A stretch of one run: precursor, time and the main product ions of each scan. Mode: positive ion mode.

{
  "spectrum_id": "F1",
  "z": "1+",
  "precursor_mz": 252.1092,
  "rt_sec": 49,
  "peak_list": [[192.088,63],[193.092,3],[220.083,28],[252.109,100]]
}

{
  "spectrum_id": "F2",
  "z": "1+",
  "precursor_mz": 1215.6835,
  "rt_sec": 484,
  "peak_list": [[981.535,18],[1109.653,58],[1121.649,15],[1139.666,100],[1140.672,31],[1147.693,31],[1148.692,13],[1151.663,19],[1169.677,92],[1170.683,37]]
}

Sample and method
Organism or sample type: Pseudomonas sp. OV286
Acquired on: Q Exactive
Method: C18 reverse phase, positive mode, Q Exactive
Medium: R2A
Extract: methanol-water (1:1)
Strain: Pseudomonas sp. OV286
Material: culture supernatant
Data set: Populus trees 153 microbial isolates
Tags: Populus tree, Plant-microbiome
